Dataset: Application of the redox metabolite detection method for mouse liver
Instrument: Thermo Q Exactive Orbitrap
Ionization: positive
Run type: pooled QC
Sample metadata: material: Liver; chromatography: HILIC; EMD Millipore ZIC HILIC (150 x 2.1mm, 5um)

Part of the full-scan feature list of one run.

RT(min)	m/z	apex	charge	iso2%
3.00	277.180	2.8e4	-	-
3.03	316.211	5.3e4	-	-
3.03	206.067	3.7e4	-	-
3.03	780.706	3.2e4	-	-
3.03	220.199	3.2e4	-	-
3.05	521.381	5.7e4	-	-
3.05	185.154	2.8e4	-	-
3.05	417.376	2.7e4	-	-
3.08	155.082	6.5e4	-	-
3.08	932.859	4.9e4	-	-
3.08	233.915	4.2e4	-	-
3.08	270.315	3.9e4	-	-
3.08	109.101	3.6e4	-	-
3.08	752.514	3.3e4	-	-
3.08	235.154	3.2e4	-	-
3.08	425.364	2.9e4	-	-
3.08	177.112	2.5e4	-	-
3.08	629.554	2.5e4	-	-
3.10	235.913	5.0e4	-	-
3.10	278.269	4.6e4	-	-
3.10	334.338	4.0e4	-	-
3.10	372.319	3.9e4	-	-
3.10	244.933	3.2e4	-	-
3.10	388.342	2.9e4	-	-
3.10	405.300	2.7e4	-	-
3.10	535.265	2.5e4	-	-
3.10	238.180	2.4e4	-	-
3.13	123.049	6.7e4	-	-
3.13	237.170	4.7e4	-	-
3.13	473.103	4.6e4	-	-
3.13	510.311	4.1e4	-	-
3.13	277.237	3.9e4	-	-
3.13	170.118	3.7e4	-	-
3.13	370.432	3.3e4	-	-
3.18	205.137	3.8e4	-	-
3.18	308.953	3.4e4	-	-
3.20	123.019	7.2e4	-	-
3.20	154.050	6.7e4	-	-
3.20	268.960	6.6e4	-	-
3.20	417.114	6.0e4	-	-
3.20	115.964	4.2e4	-	-
3.20	601.523	3.8e4	-	-
3.20	177.091	3.5e4	-	-
3.20	143.040	3.2e4	-	-
3.20	200.201	3.1e4	-	-
3.20	188.129	2.8e4	-	-
3.20	444.308	2.7e4	-	-
3.20	537.355	2.6e4	-	-
3.23	79.042	5.8e4	-	-
3.23	80.049	5.2e4	-	-
3.23	234.918	4.2e4	-	-
3.23	169.134	3.8e4	-	-
3.23	496.421	2.3e4	-	-
3.25	305.303	4.1e4	-	-
3.28	438.093	5.1e4	-	-
3.28	435.300	4.9e4	-	-
3.28	493.408	4.5e4	-	-
3.28	242.284	3.4e4	-	-
3.28	132.102	2.9e4	-	-
3.28	174.112	2.8e4	-	-
3.28	261.121	2.7e4	-	-
3.28	198.113	2.7e4	-	-
3.30	173.119	4.5e4	-	-
3.30	164.067	4.3e4	-	-
3.30	577.414	4.2e4	-	-
3.30	158.986	3.7e4	-	-
3.30	181.122	3.3e4	-	-
3.30	161.092	3.1e4	-	-
3.30	127.075	3.1e4	-	-
3.30	249.206	3.0e4	-	-
3.30	186.196	2.8e4	-	-
3.30	144.175	2.8e4	-	-
3.30	252.189	2.5e4	-	-
3.33	146.081	4.4e4	-	-
3.33	494.897	3.4e4	-	-
3.33	612.182	3.3e4	-	-
3.33	242.223	2.7e4	-	-
3.33	226.144	2.7e4	-	-
3.33	416.046	2.7e4	-	-
3.35	192.087	7.0e4	-	-
3.35	493.350	4.2e4	-	-
3.35	139.075	2.9e4	-	-
3.35	131.086	2.3e4	-	-
3.38	167.154	3.1e4	-	-
3.38	74.097	3.0e4	-	-
3.38	220.177	2.6e4	-	-
3.38	229.086	2.3e4	-	-
3.40	251.090	4.8e4	-	-
3.40	825.772	3.5e4	-	-
3.40	191.128	3.1e4	-	-
3.40	376.060	2.2e4	-	-
3.43	795.725	4.3e4	-	-
3.43	427.117	3.8e4	-	-
3.43	319.284	3.1e4	-	-
3.43	929.834	3.0e4	-	-
3.43	143.082	2.8e4	-	-
3.43	269.095	2.7e4	-	-
3.43	115.123	2.7e4	-	-
3.43	74.060	2.4e4	-	-
3.45	810.753	6.1e4	-	-
3.45	862.784	4.5e4	-	-
3.45	288.253	3.4e4	-	-
3.45	865.802	3.2e4	-	-
3.45	410.186	2.9e4	-	-
3.45	270.279	2.9e4	-	-
3.45	780.706	2.7e4	-	-
3.45	322.259	2.4e4	-	-
3.48	364.136	5.4e4	-	-
3.48	834.754	4.8e4	-	-
3.48	462.925	4.5e4	-	-
3.48	792.706	4.4e4	-	-
3.48	116.071	2.7e4	-	-
3.51	456.917	5.5e4	-	-
3.51	858.897	5.4e4	-	-
3.51	712.644	4.2e4	-	-
3.51	338.341	4.0e4	-	-
3.51	287.221	3.8e4	-	-
3.51	277.237	2.7e4	-	-
3.51	230.175	2.0e4	-	-
3.53	336.105	3.7e4	-	-
3.53	225.196	3.1e4	-	-
3.53	172.141	3.1e4	-	-
3.55	171.186	7.0e4	-	-
3.55	685.202	3.7e4	-	-
3.55	154.086	3.6e4	-	-
3.55	853.890	3.6e4	1	-
3.55	682.597	3.5e4	-	-
3.55	488.301	3.1e4	-	-
3.55	232.076	3.1e4	-	-
3.55	279.180	3.0e4	-	-
3.55	416.215	2.9e4	-	-
3.58	185.117	3.7e4	-	-
3.58	872.768	3.2e4	-	-
3.58	220.133	3.2e4	-	-
3.58	370.432	3.1e4	-	-
3.60	472.340	4.4e4	-	-
3.60	898.782	3.9e4	-	-
3.60	738.659	3.2e4	-	-
3.63	188.067	5.7e4	-	-
3.63	239.175	4.4e4	-	-
3.63	208.191	4.3e4	-	-
3.63	125.096	4.1e4	-	-
3.63	156.040	3.9e4	-	-
3.63	809.741	3.9e4	-	-
3.63	735.571	2.8e4	-	-
3.63	235.154	2.7e4	-	-
3.65	496.939	7.2e4	-	-
3.65	797.740	4.6e4	-	-
3.65	142.086	4.6e4	-	-
3.65	167.082	4.5e4	-	-
3.65	355.117	4.1e4	-	-
3.65	524.371	3.9e4	-	-
3.65	806.722	3.2e4	-	-
3.65	293.174	2.8e4	-	-
3.68	139.075	3.0e4	-	-
3.70	490.401	3.9e4	-	-
3.70	430.126	2.7e4	-	-
3.73	901.804	5.8e4	-	-
3.73	830.904	5.3e4	-	-
3.73	766.690	4.5e4	-	-
3.73	404.236	4.4e4	-	-
3.73	821.741	3.9e4	-	-
3.73	811.756	3.3e4	-	-
3.73	122.060	3.0e4	-	-
3.73	74.060	2.4e4	-	-
3.73	383.330	2.3e4	-	-
3.75	377.145	6.3e4	-	-
3.75	217.107	3.0e4	-	-
3.75	638.571	2.8e4	-	-
3.78	113.071	7.1e4	-	-
3.78	279.180	3.6e4	-	-
3.78	378.969	3.6e4	-	-
3.78	361.222	3.4e4	-	-
3.78	317.149	2.9e4	-	-
3.78	164.136	2.3e4	-	-
3.80	418.932	4.2e4	-	-
3.80	229.086	3.3e4	-	-
3.83	473.320	4.2e4	-	-
3.83	185.154	2.6e4	-	-
3.83	143.082	2.3e4	-	-
3.85	90.548	7.4e4	-	-
3.85	475.953	6.3e4	-	-
3.85	90.546	5.3e4	-	-
3.85	355.284	5.1e4	-	-
3.85	621.439	4.2e4	-	-
3.85	535.265	3.9e4	-	-
3.85	874.900	3.8e4	-	-
3.85	257.077	3.7e4	-	-
3.85	601.523	3.1e4	-	-
3.85	229.155	3.0e4	-	-
3.85	600.468	2.6e4	-	-
3.85	194.154	2.4e4	-	-
3.87	459.975	4.1e4	-	-
3.87	177.091	2.9e4	-	-
3.87	132.102	2.8e4	-	-
3.87	832.240	2.5e4	-	-
3.87	809.585	2.3e4	-	-
3.90	212.103	3.7e4	-	-
3.90	116.071	3.0e4	-	-
3.90	138.055	2.3e4	-	-
3.92	516.980	3.7e4	-	-
3.92	249.206	3.0e4	-	-
3.95	200.201	2.9e4	-	-
3.95	123.081	2.7e4	-	-
3.95	158.190	2.1e4	-	-
3.97	626.534	3.7e4	-	-
3.97	260.160	3.4e4	-	-
3.97	612.181	2.8e4	-	-
3.97	126.091	2.7e4	-	-
4.00	189.123	6.3e4	-	-
4.00	219.134	4.2e4	-	-
4.00	629.554	3.4e4	-	-
4.00	229.199	2.2e4	-	-
4.02	476.322	3.2e4	-	-
4.02	372.319	2.9e4	-	-
4.02	835.757	2.9e4	-	-
4.02	663.453	2.9e4	-	-
4.02	127.075	2.9e4	-	-
4.02	127.112	2.5e4	-	-
4.02	137.096	2.3e4	-	-
4.02	293.175	2.3e4	-	-
4.02	300.201	2.3e4	-	-
4.05	630.049	7.5e4	-	-
4.05	864.799	5.2e4	-	-
4.05	294.122	3.6e4	-	-
4.05	181.122	3.0e4	-	-
4.05	439.382	2.7e4	-	-
4.05	128.071	2.7e4	-	-
4.05	839.914	2.6e4	-	-
4.07	825.772	3.4e4	-	-
4.07	780.706	3.3e4	-	-
4.07	601.523	3.1e4	-	-
4.07	685.616	2.7e4	-	-
4.07	91.054	2.4e4	-	-
4.10	928.832	4.9e4	1	-
4.10	211.169	4.6e4	-	-
4.10	347.102	3.9e4	-	-
4.10	782.721	3.5e4	-	-
4.10	197.154	3.1e4	-	-
4.10	179.128	3.1e4	-	-
4.10	195.138	2.8e4	-	-
4.10	863.788	2.5e4	-	-
4.10	177.112	2.2e4	-	-
4.12	879.819	5.5e4	1	-
4.12	858.897	4.7e4	-	-
4.12	838.782	4.3e4	-	-
4.12	846.752	3.5e4	-	-
4.12	269.101	3.4e4	-	-
4.12	657.585	3.3e4	-	-
4.12	141.114	3.1e4	-	-
4.12	180.102	2.3e4	-	-
4.15	217.118	7.3e4	-	-
4.15	931.852	7.2e4	-	-
4.15	388.342	3.4e4	-	-
4.15	410.186	2.5e4	-	-
4.17	251.077	6.1e4	-	-
4.17	137.046	6.0e4	-	-
4.17	456.917	5.3e4	-	-
4.17	177.091	3.8e4	-	-
4.17	220.182	3.1e4	-	-
4.17	234.149	2.9e4	-	-
4.17	196.126	2.9e4	-	-
4.17	198.113	2.6e4	-	-
4.17	157.122	2.5e4	-	-
4.17	890.815	2.4e4	-	-
4.17	254.994	2.3e4	-	-
4.20	285.200	3.2e4	-	-
4.20	483.408	2.6e4	-	-
4.22	242.100	3.9e4	-	-
4.22	277.237	3.8e4	-	-
4.22	123.080	2.7e4	-	-
4.22	167.154	2.5e4	-	-
4.22	174.112	2.5e4	-	-
4.25	462.925	5.5e4	-	-
4.25	489.361	3.9e4	-	-
4.25	417.377	2.5e4	-	-
4.25	907.847	2.4e4	-	-
4.27	175.133	3.2e4	-	-
4.30	933.865	3.1e4	-	-
4.30	502.918	2.8e4	-	-
4.30	445.335	2.2e4	-	-
4.32	256.175	3.2e4	-	-
4.32	580.322	2.6e4	-	-
4.32	249.206	2.3e4	-	-
4.35	155.154	4.9e4	-	-
4.35	837.772	4.4e4	-	-
4.35	493.408	4.1e4	-	-
4.35	74.097	2.4e4	-	-
4.35	686.200	2.4e4	-	-
4.37	432.238	5.5e4	-	-
4.37	203.184	4.8e4	-	-
4.37	214.253	4.1e4	-	-
4.37	682.597	3.4e4	-	-
4.37	378.358	3.0e4	-	-
4.40	932.859	5.2e4	-	-
4.40	271.092	5.1e4	-	-
4.40	354.124	4.2e4	-	-
4.40	172.141	3.6e4	-	-
4.40	227.200	3.5e4	-	-
4.40	343.188	3.2e4	-	-
4.40	760.219	3.1e4	-	-
4.40	372.319	3.1e4	-	-
4.40	710.628	2.9e4	-	-
4.40	224.186	2.8e4	-	-
4.40	322.258	2.6e4	-	-
4.40	96.044	2.3e4	-	-
4.42	510.311	3.9e4	-	-
4.42	752.514	3.8e4	-	-
4.42	183.102	3.7e4	-	-
4.42	520.436	3.4e4	-	-
4.42	279.180	3.2e4	-	-
4.42	170.165	3.1e4	-	-
4.42	72.081	3.1e4	-	-
4.42	600.468	2.9e4	-	-
4.42	132.102	2.8e4	-	-
4.42	229.199	2.7e4	-	-
4.42	293.196	2.5e4	-	-
4.42	143.040	2.5e4	-	-
4.42	527.435	2.4e4	-	-
4.42	549.413	2.1e4	-	-
4.45	277.180	4.1e4	-	-
4.45	289.055	3.6e4	-	-
4.45	212.165	3.0e4	-	-
4.45	203.103	2.9e4	-	-
4.45	496.421	2.9e4	-	-
4.45	732.551	2.2e4	-	-
4.47	235.154	3.2e4	-	-
4.47	658.510	2.3e4	-	-
4.50	185.117	3.3e4	-	-
4.50	191.128	2.8e4	-	-
4.52	143.082	4.6e4	-	-
4.55	171.077	3.5e4	-	-
4.57	262.144	2.7e4	-	-
4.57	212.149	2.6e4	-	-
4.60	234.149	2.7e4	-	-
4.60	328.256	2.2e4	-	-
4.60	445.335	2.1e4	-	-
4.62	306.300	4.8e4	-	-
4.62	430.953	4.3e4	-	-
4.62	665.465	3.4e4	-	-
4.62	738.659	2.8e4	-	-
4.62	251.070	2.7e4	-	-
4.62	126.091	2.6e4	-	-
4.62	405.300	2.4e4	-	-
4.62	177.112	2.3e4	-	-
4.65	439.382	3.0e4	-	-
4.65	235.154	2.9e4	-	-
4.65	780.706	2.5e4	-	-
4.67	217.107	3.1e4	-	-
4.67	337.143	3.1e4	-	-
4.67	170.118	2.5e4	-	-
4.67	929.833	2.5e4	-	-
4.67	488.301	2.4e4	-	-
4.70	416.111	7.5e4	-	-
4.70	168.138	3.8e4	-	-
4.70	449.294	3.5e4	-	-
4.70	144.175	3.4e4	-	-
4.70	355.224	3.3e4	-	-
4.70	188.129	3.1e4	-	-
4.70	663.453	3.0e4	-	-
4.70	601.522	3.0e4	-	-
4.70	478.389	2.4e4	-	-
4.70	136.076	2.4e4	-	-
4.72	425.364	3.7e4	-	-
4.72	329.159	3.5e4	-	-
4.72	189.123	3.5e4	-	-
4.72	370.432	3.3e4	-	-
4.72	907.770	3.3e4	-	-
4.72	418.107	3.1e4	-	-
4.72	221.138	3.0e4	-	-
4.72	256.175	2.7e4	-	-
4.72	438.092	2.2e4	-	-
4.75	510.311	3.7e4	-	-
4.75	317.149	2.8e4	-	-
4.80	414.141	3.7e4	-	-
4.80	334.338	3.4e4	-	-
4.80	413.124	3.2e4	-	-
4.80	139.075	2.9e4	-	-
4.80	369.351	2.7e4	-	-
4.80	275.164	2.6e4	-	-
4.80	377.326	2.3e4	-	-
4.83	158.190	3.3e4	-	-
4.83	164.136	2.4e4	-	-
4.85	358.201	4.2e4	-	-
4.85	416.215	3.2e4	-	-
4.85	185.154	2.9e4	-	-
4.85	490.401	2.8e4	-	-
4.85	657.585	2.7e4	-	-
4.85	272.258	2.3e4	-	-
4.85	156.102	2.3e4	-	-
4.88	113.035	3.3e4	-	-
4.88	74.060	3.0e4	-	-
4.88	153.128	2.6e4	-	-
4.88	227.175	2.5e4	-	-
4.88	551.218	2.5e4	-	-
4.88	600.468	2.3e4	-	-
4.88	222.113	2.1e4	-	-
4.90	210.050	5.0e4	-	-
4.90	280.105	4.2e4	-	-
4.90	103.054	4.0e4	-	-
